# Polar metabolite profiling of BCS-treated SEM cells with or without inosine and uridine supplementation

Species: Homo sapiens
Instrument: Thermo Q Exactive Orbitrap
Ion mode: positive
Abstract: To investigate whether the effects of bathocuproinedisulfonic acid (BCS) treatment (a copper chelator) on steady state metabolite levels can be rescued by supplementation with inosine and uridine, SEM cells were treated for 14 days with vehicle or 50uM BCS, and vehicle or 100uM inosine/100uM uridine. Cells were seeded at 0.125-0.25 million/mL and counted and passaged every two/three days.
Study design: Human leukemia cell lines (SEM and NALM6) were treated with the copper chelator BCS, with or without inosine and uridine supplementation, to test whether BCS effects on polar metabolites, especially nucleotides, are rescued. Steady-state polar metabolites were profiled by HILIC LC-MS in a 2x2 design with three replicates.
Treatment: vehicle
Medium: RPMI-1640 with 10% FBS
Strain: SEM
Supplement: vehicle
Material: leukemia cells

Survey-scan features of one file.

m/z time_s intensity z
335.082 525 2.5e5 -
664.460 525 2.4e5 -
263.049 525 2.2e5 -
190.071 525 2.2e5 -
488.358 525 2.1e5 -
504.767 525 2.0e5 -
746.604 525 1.8e5 -
91.054 525 1.5e5 -
154.050 525 1.5e5 -
384.295 525 1.3e5 -
83.085 525 1.3e5 -
313.143 526 4.9e5 -
119.085 526 3.1e5 -
163.079 526 1.9e5 -
444.331 526 1.9e5 -
132.102 526 1.8e5 -
526.431 526 1.7e5 -
181.990 526 1.6e5 -
177.033 526 1.5e5 -
245.193 526 1.5e5 -
151.096 526 1.4e5 -
259.113 526 1.3e5 -
543.026 528 2.9e5 -
376.026 528 2.5e5 -
251.185 528 2.0e5 -
164.143 528 1.6e5 -
121.045 528 1.5e5 -
163.075 528 1.5e5 -
168.069 528 1.4e5 -
110.027 528 1.2e5 -
309.078 529 5.1e5 -
336.325 529 3.6e5 -
148.073 529 2.1e5 -
529.047 529 2.0e5 -
211.169 529 1.9e5 -
272.999 529 1.7e5 -
113.071 529 1.4e5 -
126.266 529 1.3e5 -
184.087 530 5.2e5 -
180.087 530 4.9e5 -
446.068 531 2.9e5 -
576.410 531 2.3e5 -
140.011 531 2.2e5 -
123.100 531 2.2e5 -
178.159 531 1.7e5 -
84.046 531 8.8e4 -
92.046 532 3.5e5 -
195.003 532 3.0e5 -
321.045 532 2.3e5 -
732.552 532 2.1e5 -
280.162 532 1.9e5 -
184.101 533 3.8e5 -
150.128 533 2.5e5 -
475.048 533 2.0e5 -
193.158 533 1.4e5 -
297.042 533 1.4e5 -
175.148 533 9.7e4 -
746.567 533 9.4e4 -
296.131 534 7.2e5 -
83.060 534 5.9e5 -
321.092 534 5.4e5 1
394.078 534 4.9e5 -
130.046 534 3.0e5 -
368.081 534 2.9e5 -
263.002 534 2.4e5 -
270.102 534 2.3e5 -
489.114 534 2.1e5 -
393.082 534 1.8e5 -
194.085 534 1.8e5 -
300.201 534 1.7e5 -
106.086 534 1.6e5 -
185.091 534 1.5e5 -
382.097 534 1.2e5 -
433.330 534 1.0e5 -
395.160 534 9.7e4 -
165.087 536 7.3e5 -
454.118 536 6.2e5 -
261.060 536 4.9e5 -
409.076 536 3.4e5 -
428.083 536 3.2e5 -
354.336 536 2.7e5 -
336.139 536 2.7e5 -
309.227 536 2.1e5 -
448.047 536 2.0e5 -
407.081 536 1.7e5 -
444.331 536 1.6e5 -
270.148 536 1.6e5 -
494.095 536 1.5e5 -
172.061 536 1.4e5 -
156.076 536 9.7e4 -
298.039 537 4.3e5 -
463.088 537 3.9e5 -
347.071 537 3.0e5 -
184.038 537 1.9e5 -
150.027 537 1.7e5 -
570.129 537 1.6e5 -
509.113 537 1.5e5 -
602.155 537 1.4e5 -
400.305 537 1.2e5 -
266.086 537 1.0e5 -
